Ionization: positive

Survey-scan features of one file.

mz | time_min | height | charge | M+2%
472.456 | 16.24 | 1.6e1 | - | -
454.407 | 16.24 | 1.6e1 | - | -
616.532 | 16.24 | 7.0e1 | - | -
582.551 | 16.24 | 6.4e1 | - | -
638.603 | 16.24 | 6.1e1 | - | -
649.580 | 16.24 | 4.5e1 | - | -
603.505 | 16.24 | 3.7e1 | - | -
625.600 | 16.24 | 2.7e1 | - | -
568.536 | 16.25 | 7.5e1 | - | -
619.543 | 16.25 | 5.0e1 | - | -
647.563 | 16.25 | 4.6e1 | - | -
139.992 | 16.25 | 3.9e1 | - | -
675.604 | 16.25 | 3.7e1 | - | -
663.593 | 16.25 | 3.3e1 | - | -
140.999 | 16.25 | 2.3e1 | - | -
671.570 | 16.25 | 2.2e1 | - | -
129.992 | 16.25 | 2.0e1 | - | -
641.528 | 16.25 | 2.0e1 | - | -
103.964 | 16.25 | 1.8e1 | - | -
223.985 | 16.25 | 1.8e1 | - | -
731.646 | 16.25 | 1.6e1 | - | -
499.465 | 16.25 | 1.5e1 | - | -
414.248 | 16.25 | 1.3e1 | - | -
524.484 | 16.26 | 5.8e1 | - | -
579.516 | 16.26 | 4.4e1 | - | -
528.512 | 16.26 | 2.8e1 | - | -
698.597 | 16.26 | 2.6e1 | - | -
422.326 | 16.26 | 1.4e1 | - | -
554.527 | 16.27 | 7.5e1 | 1 | -
660.584 | 16.27 | 6.2e1 | - | -
609.561 | 16.27 | 5.1e1 | - | -
688.617 | 16.27 | 4.2e1 | - | -
182.190 | 16.27 | 2.3e1 | - | -
550.500 | 16.28 | 7.4e1 | - | -
604.533 | 16.28 | 7.4e1 | - | -
562.489 | 16.28 | 6.3e1 | - | -
494.432 | 16.28 | 2.7e1 | - | -
265.950 | 16.28 | 2.6e1 | - | -
601.506 | 16.28 | 2.6e1 | - | -
634.570 | 16.29 | 7.6e1 | - | -
534.463 | 16.29 | 4.5e1 | - | -
631.531 | 16.29 | 4.3e1 | - | -
595.543 | 16.29 | 4.3e1 | - | -
577.506 | 16.29 | 3.8e1 | - | -
490.403 | 16.29 | 1.8e1 | - | -
632.550 | 16.30 | 6.6e1 | - | -
621.567 | 16.30 | 4.9e1 | - | -
595.555 | 16.30 | 4.4e1 | - | -
614.503 | 16.30 | 4.1e1 | - | -
659.562 | 16.30 | 3.6e1 | - | -
413.245 | 16.30 | 3.4e1 | - | -
508.449 | 16.30 | 3.4e1 | - | -
273.153 | 16.30 | 3.1e1 | - | -
532.435 | 16.30 | 2.9e1 | - | -
507.430 | 16.30 | 1.4e1 | - | -
624.583 | 16.30 | 6.5e1 | - | -
650.593 | 16.30 | 6.5e1 | - | -
581.537 | 16.30 | 4.8e1 | - | -
605.531 | 16.30 | 4.4e1 | - | -
522.460 | 16.30 | 3.9e1 | - | -
512.481 | 16.31 | 3.5e1 | - | -
718.641 | 16.31 | 3.4e1 | - | -
572.466 | 16.31 | 3.3e1 | - | -
103.959 | 16.31 | 2.5e1 | - | -
427.272 | 16.31 | 2.4e1 | - | -
648.597 | 16.32 | 7.1e1 | - | -
644.550 | 16.32 | 5.9e1 | - | -
581.527 | 16.32 | 5.0e1 | - | -
628.521 | 16.32 | 3.9e1 | - | -
589.496 | 16.32 | 3.6e1 | - | -
670.576 | 16.32 | 3.0e1 | - | -
143.962 | 16.32 | 2.9e1 | - | -
559.444 | 16.32 | 2.4e1 | - | -
504.413 | 16.32 | 2.2e1 | - | -
678.628 | 16.33 | 5.3e1 | 1 | -
567.529 | 16.33 | 4.5e1 | - | -
146.979 | 16.33 | 3.5e1 | - | -
570.541 | 16.33 | 3.4e1 | - | -
186.980 | 16.33 | 1.6e1 | - | -
674.599 | 16.34 | 6.3e1 | - | -
642.556 | 16.34 | 4.7e1 | - | -
676.616 | 16.34 | 4.6e1 | - | -
702.615 | 16.34 | 4.1e1 | - | -
672.592 | 16.34 | 4.0e1 | - | -
551.487 | 16.34 | 3.7e1 | - | -
569.544 | 16.34 | 3.6e1 | - | -
215.125 | 16.34 | 3.0e1 | - | -
541.500 | 16.34 | 2.3e1 | - | -
533.448 | 16.34 | 2.1e1 | - | -
591.518 | 16.35 | 5.1e1 | - | -
609.550 | 16.35 | 4.6e1 | - | -
647.578 | 16.35 | 4.3e1 | - | -
498.473 | 16.35 | 2.8e1 | - | -
528.505 | 16.35 | 2.7e1 | - | -
500.473 | 16.35 | 2.4e1 | - | -
492.429 | 16.35 | 1.6e1 | - | -
602.520 | 16.35 | 6.2e1 | - | -
540.508 | 16.35 | 6.0e1 | - | -
588.503 | 16.35 | 4.8e1 | - | -
651.605 | 16.35 | 3.8e1 | - | -
524.474 | 16.36 | 5.7e1 | - | -
617.525 | 16.36 | 5.1e1 | - | -
579.516 | 16.36 | 4.7e1 | - | -
652.623 | 16.36 | 4.4e1 | - | -
182.188 | 16.36 | 3.2e1 | - | -
482.427 | 16.36 | 1.7e1 | - | -
554.516 | 16.37 | 6.2e1 | - | -
664.608 | 16.37 | 6.1e1 | - | -
625.590 | 16.37 | 3.4e1 | - | -
657.545 | 16.37 | 3.3e1 | - | -
542.518 | 16.37 | 2.7e1 | - | -
712.613 | 16.37 | 1.9e1 | - | -
722.564 | 16.37 | 1.5e1 | - | -
564.503 | 16.38 | 7.4e1 | - | -
604.523 | 16.38 | 6.8e1 | - | -
662.600 | 16.38 | 6.1e1 | - | -
607.547 | 16.38 | 6.1e1 | - | -
633.555 | 16.38 | 5.0e1 | - | -
551.496 | 16.38 | 3.4e1 | - | -
534.462 | 16.38 | 3.3e1 | - | -
158.959 | 16.38 | 2.3e1 | - | -
112.523 | 16.38 | 1.4e1 | - | -
144.984 | 16.39 | 7.5e1 | - | -
605.527 | 16.39 | 5.4e1 | - | -
549.476 | 16.39 | 3.4e1 | - | -
631.548 | 16.39 | 3.2e1 | - | -
546.457 | 16.39 | 3.0e1 | - | -
338.323 | 16.39 | 2.5e1 | - | -
506.435 | 16.39 | 2.5e1 | - | -
616.096 | 16.39 | 2.1e1 | - | -
186.147 | 16.39 | 1.7e1 | - | -
619.546 | 16.40 | 5.4e1 | - | -
686.593 | 16.40 | 3.5e1 | - | -
625.574 | 16.40 | 3.4e1 | - | -
508.452 | 16.40 | 3.4e1 | - | -
103.961 | 16.40 | 2.4e1 | - | -
518.436 | 16.40 | 2.2e1 | - | -
406.313 | 16.40 | 1.2e1 | - | -
662.607 | 16.41 | 5.7e1 | - | -
273.155 | 16.41 | 4.5e1 | - | -
522.465 | 16.41 | 4.2e1 | - | -
589.496 | 16.41 | 3.2e1 | - | -
336.308 | 16.41 | 2.8e1 | - | -
513.481 | 16.41 | 1.5e1 | - | -
550.489 | 16.41 | 6.7e1 | - | -
672.581 | 16.41 | 4.4e1 | - | -
690.636 | 16.41 | 4.1e1 | - | -
694.625 | 16.41 | 3.8e1 | - | -
705.641 | 16.41 | 2.6e1 | - | -
638.161 | 16.41 | 2.2e1 | - | -
693.653 | 16.41 | 2.1e1 | - | -
399.269 | 16.41 | 1.5e1 | - | -
630.536 | 16.42 | 4.8e1 | - | -
524.476 | 16.42 | 4.4e1 | - | -
615.507 | 16.42 | 3.7e1 | - | -
684.573 | 16.42 | 3.6e1 | - | -
556.533 | 16.42 | 3.5e1 | - | -
665.629 | 16.42 | 2.8e1 | - | -
624.157 | 16.42 | 2.7e1 | - | -
653.614 | 16.42 | 2.1e1 | - | -
113.017 | 16.42 | 1.2e1 | - | -
634.568 | 16.43 | 7.5e1 | - | -
560.466 | 16.43 | 4.1e1 | - | -
649.586 | 16.43 | 3.9e1 | - | -
586.488 | 16.43 | 3.5e1 | - | -
611.568 | 16.43 | 3.1e1 | - | -
659.571 | 16.43 | 2.7e1 | - | -
613.130 | 16.43 | 2.4e1 | - | -
793.491 | 16.43 | 2.3e1 | - | -
430.880 | 16.43 | 1.6e1 | - | -
596.564 | 16.44 | 7.1e1 | - | -
562.487 | 16.44 | 5.7e1 | - | -
553.511 | 16.44 | 3.8e1 | - | -
139.992 | 16.44 | 2.9e1 | - | -
136.025 | 16.44 | 1.6e1 | - | -
744.689 | 16.44 | 1.5e1 | - | -
442.257 | 16.44 | 1.2e1 | - | -
646.563 | 16.45 | 6.6e1 | - | -
642.537 | 16.45 | 4.7e1 | - | -
549.472 | 16.45 | 2.8e1 | - | -
625.153 | 16.45 | 2.3e1 | - | -
397.281 | 16.45 | 1.6e1 | - | -
636.586 | 16.46 | 7.1e1 | - | -
652.621 | 16.46 | 4.3e1 | - | -
647.585 | 16.46 | 3.5e1 | - | -
558.472 | 16.46 | 2.1e1 | - | -
506.429 | 16.46 | 1.9e1 | - | -
721.660 | 16.46 | 1.6e1 | - | -
624.585 | 16.46 | 5.7e1 | - | -
581.530 | 16.46 | 4.6e1 | - | -
688.619 | 16.46 | 3.9e1 | - | -
629.524 | 16.46 | 3.5e1 | - | -
146.982 | 16.46 | 3.4e1 | - | -
544.457 | 16.46 | 2.0e1 | - | -
595.551 | 16.47 | 5.2e1 | - | -
579.515 | 16.47 | 4.1e1 | - | -
601.495 | 16.47 | 3.7e1 | - | -
498.468 | 16.47 | 3.2e1 | - | -
598.570 | 16.47 | 3.1e1 | - | -
494.422 | 16.47 | 2.5e1 | - | -
570.451 | 16.47 | 2.2e1 | - | -
554.386 | 16.47 | 1.3e1 | - | -
554.521 | 16.48 | 6.4e1 | - | -
659.558 | 16.48 | 3.6e1 | - | -
565.522 | 16.48 | 3.6e1 | - | -
158.964 | 16.48 | 2.8e1 | - | -
561.468 | 16.48 | 2.8e1 | - | -
471.303 | 16.48 | 2.6e1 | - | -
722.592 | 16.48 | 2.4e1 | - | -
676.622 | 16.49 | 4.6e1 | - | -
182.183 | 16.49 | 2.9e1 | - | -
740.618 | 16.49 | 2.1e1 | - | -
149.024 | 16.49 | 1.3e1 | - | -
610.572 | 16.50 | 6.9e1 | - | -
583.549 | 16.50 | 4.0e1 | - | -
657.545 | 16.50 | 3.0e1 | - | -
669.559 | 16.50 | 2.6e1 | - | -
662.597 | 16.51 | 6.5e1 | - | -
672.591 | 16.51 | 4.3e1 | - | -
706.649 | 16.51 | 3.1e1 | - | -
571.444 | 16.51 | 1.8e1 | - | -
731.668 | 16.51 | 1.8e1 | - | -
616.096 | 16.51 | 1.3e1 | - | -
618.553 | 16.52 | 7.4e1 | - | -
646.570 | 16.52 | 6.8e1 | - | -
605.533 | 16.52 | 5.0e1 | - | -
226.947 | 16.52 | 4.1e1 | - | -
265.952 | 16.52 | 4.1e1 | - | -
539.497 | 16.52 | 3.8e1 | - | -
680.635 | 16.52 | 3.4e1 | - | -
102.132 | 16.52 | 2.9e1 | - | -
304.959 | 16.52 | 1.9e1 | - | -
507.436 | 16.52 | 1.7e1 | - | -
582.549 | 16.52 | 6.9e1 | - | -
524.480 | 16.52 | 5.3e1 | - | -
146.978 | 16.52 | 2.7e1 | - | -
732.660 | 16.52 | 2.6e1 | - | -
184.989 | 16.52 | 2.2e1 | - | -
217.101 | 16.52 | 1.4e1 | - | -
576.502 | 16.53 | 7.2e1 | - | -
633.555 | 16.53 | 4.9e1 | - | -
540.498 | 16.53 | 4.7e1 | - | -
675.614 | 16.53 | 3.3e1 | - | -
523.450 | 16.53 | 2.4e1 | - | -
671.558 | 16.53 | 2.3e1 | - | -
482.417 | 16.53 | 2.1e1 | - | -
315.154 | 16.53 | 1.2e1 | - | -
674.601 | 16.54 | 5.8e1 | - | -
631.530 | 16.54 | 4.4e1 | - | -
692.640 | 16.54 | 4.3e1 | - | -
643.542 | 16.54 | 3.6e1 | - | -
698.573 | 16.54 | 2.9e1 | - | -
677.614 | 16.54 | 2.9e1 | - | -
170.095 | 16.54 | 2.2e1 | - | -
591.513 | 16.55 | 5.2e1 | - | -
565.501 | 16.55 | 4.4e1 | - | -
614.508 | 16.55 | 4.2e1 | - | -
567.519 | 16.55 | 4.1e1 | - | -
573.455 | 16.55 | 3.2e1 | - | -
512.479 | 16.55 | 3.1e1 | - | -
569.539 | 16.55 | 2.9e1 | - | -
577.504 | 16.56 | 3.6e1 | - | -
506.439 | 16.56 | 2.3e1 | - | -
304.963 | 16.56 | 2.2e1 | - | -
301.132 | 16.56 | 1.3e1 | - | -
664.608 | 16.57 | 6.2e1 | - | -
616.533 | 16.57 | 5.5e1 | - | -
413.248 | 16.57 | 5.3e1 | - | -
621.550 | 16.57 | 5.3e1 | - | -
615.503 | 16.57 | 3.3e1 | - | -
215.123 | 16.57 | 3.1e1 | - | -
510.459 | 16.57 | 3.0e1 | - | -
523.466 | 16.57 | 2.9e1 | - | -
522.469 | 16.57 | 2.5e1 | - | -
338.325 | 16.57 | 2.3e1 | - | -
564.503 | 16.57 | 6.6e1 | - | -
644.560 | 16.57 | 4.8e1 | - | -
688.597 | 16.57 | 4.7e1 | - | -
642.552 | 16.57 | 4.2e1 | - | -
686.596 | 16.57 | 3.8e1 | - | -
584.560 | 16.57 | 3.3e1 | - | -
537.469 | 16.57 | 2.7e1 | - | -
430.888 | 16.57 | 2.5e1 | - | -
527.497 | 16.57 | 1.8e1 | - | -
593.536 | 16.58 | 5.3e1 | - | -
535.452 | 16.58 | 3.1e1 | - | -
728.623 | 16.58 | 2.8e1 | - | -
139.990 | 16.58 | 1.5e1 | - | -
622.578 | 16.59 | 7.6e1 | - | -
624.580 | 16.59 | 6.9e1 | - | -
552.501 | 16.59 | 6.7e1 | - | -
562.492 | 16.59 | 5.9e1 | - | -
548.478 | 16.59 | 4.5e1 | - | -
563.491 | 16.59 | 4.3e1 | - | -
524.485 | 16.59 | 3.8e1 | - | -
697.615 | 16.59 | 2.6e1 | - | -
507.427 | 16.59 | 2.0e1 | - | -
621.563 | 16.60 | 5.2e1 | - | -
136.022 | 16.60 | 1.9e1 | - | -
680.542 | 16.60 | 1.7e1 | - | -
259.144 | 16.60 | 1.3e1 | - | -
536.475 | 16.61 | 5.1e1 | - | -
617.522 | 16.61 | 4.6e1 | - | -
631.543 | 16.61 | 4.5e1 | - | -
645.549 | 16.61 | 4.3e1 | - | -
587.471 | 16.61 | 2.5e1 | - | -
533.430 | 16.61 | 2.0e1 | - | -
607.543 | 16.62 | 5.8e1 | - | -
633.545 | 16.62 | 3.9e1 | - | -
229.136 | 16.62 | 3.2e1 | - | -
653.528 | 16.62 | 2.5e1 | - | -
102.092 | 16.62 | 2.4e1 | - | -
726.621 | 16.62 | 2.3e1 | - | -
469.895 | 16.62 | 1.9e1 | - | -
185.110 | 16.62 | 1.3e1 | - | -
660.589 | 16.63 | 6.5e1 | - | -
581.540 | 16.63 | 4.8e1 | - | -
708.683 | 16.63 | 2.5e1 | - | -
541.506 | 16.63 | 2.2e1 | - | -
509.452 | 16.63 | 1.7e1 | - | -
756.660 | 16.63 | 1.7e1 | - | -
573.468 | 16.63 | 3.1e1 | - | -
561.468 | 16.63 | 2.7e1 | - | -
519.418 | 16.63 | 2.5e1 | - | -
482.442 | 16.63 | 1.9e1 | - | -
579.506 | 16.64 | 4.8e1 | - | -
761.610 | 16.64 | 1.9e1 | - | -
518.422 | 16.64 | 1.7e1 | - | -
226.946 | 16.65 | 4.3e1 | - | -
642.544 | 16.65 | 3.3e1 | - | -
229.132 | 16.65 | 3.2e1 | - | -
615.517 | 16.65 | 3.0e1 | - | -
338.322 | 16.65 | 2.2e1 | - | -
279.148 | 16.66 | 7.3e1 | - | -
415.255 | 16.66 | 7.2e1 | - | -
436.325 | 16.66 | 5.7e1 | - | -
652.610 | 16.66 | 5.3e1 | - | -
588.509 | 16.66 | 5.2e1 | - | -
628.528 | 16.66 | 3.5e1 | - | -
429.219 | 16.66 | 2.6e1 | - | -
732.678 | 16.66 | 2.2e1 | - | -
362.898 | 16.66 | 1.4e1 | - | -
676.608 | 16.67 | 4.5e1 | - | -
129.992 | 16.67 | 4.3e1 | - | -
359.215 | 16.67 | 1.5e1 | - | -
470.435 | 16.67 | 1.3e1 | - | -
624.593 | 16.68 | 5.2e1 | - | -
371.295 | 16.68 | 4.8e1 | - | -
649.590 | 16.68 | 4.7e1 | - | -
549.474 | 16.68 | 3.2e1 | - | -
659.572 | 16.68 | 3.0e1 | - | -
572.462 | 16.68 | 2.8e1 | - | -
523.447 | 16.68 | 2.5e1 | - | -
484.435 | 16.68 | 1.9e1 | - | -
143.959 | 16.68 | 1.4e1 | - | -
605.517 | 16.68 | 4.7e1 | - | -
553.515 | 16.68 | 3.0e1 | - | -
569.552 | 16.68 | 2.7e1 | - | -
480.403 | 16.68 | 2.3e1 | - | -
399.283 | 16.68 | 2.0e1 | - | -
604.526 | 16.69 | 7.5e1 | - | -
554.517 | 16.69 | 6.4e1 | - | -
602.505 | 16.69 | 5.8e1 | - | -
642.532 | 16.69 | 4.4e1 | - | -
629.523 | 16.69 | 3.9e1 | - | -
563.490 | 16.69 | 3.6e1 | - | -
539.502 | 16.69 | 3.2e1 | - | -
182.187 | 16.69 | 3.0e1 | - | -
215.114 | 16.69 | 2.4e1 | - | -
648.583 | 16.70 | 7.3e1 | - | -
652.620 | 16.70 | 3.9e1 | - | -
686.587 | 16.70 | 3.3e1 | - | -
641.501 | 16.70 | 2.3e1 | - | -
623.558 | 16.71 | 5.9e1 | - | -
603.516 | 16.71 | 4.4e1 | - | -
548.468 | 16.71 | 4.3e1 | - | -
586.494 | 16.71 | 3.2e1 | - | -
625.583 | 16.71 | 3.0e1 | - | -
547.455 | 16.71 | 2.2e1 | - | -
746.685 | 16.71 | 1.8e1 | - | -
632.556 | 16.72 | 7.2e1 | - | -
620.564 | 16.72 | 6.8e1 | - | -
496.451 | 16.72 | 3.1e1 | - | -
147.931 | 16.72 | 1.2e1 | - | -
630.543 | 16.73 | 5.1e1 | - | -
522.479 | 16.73 | 3.6e1 | - | -
521.430 | 16.73 | 2.4e1 | - | -
726.603 | 16.73 | 2.2e1 | - | -
597.457 | 16.73 | 2.2e1 | - | -
811.605 | 16.73 | 1.8e1 | - | -
471.286 | 16.73 | 1.6e1 | - | -
543.411 | 16.73 | 1.3e1 | - | -
616.528 | 16.74 | 5.7e1 | - | -
678.626 | 16.74 | 4.7e1 | - | -
579.522 | 16.74 | 3.9e1 | - | -
229.137 | 16.74 | 3.2e1 | - | -
544.431 | 16.74 | 2.5e1 | - | -
338.327 | 16.74 | 1.9e1 | - | -
596.559 | 16.74 | 7.0e1 | - | -
644.549 | 16.74 | 5.8e1 | - | -
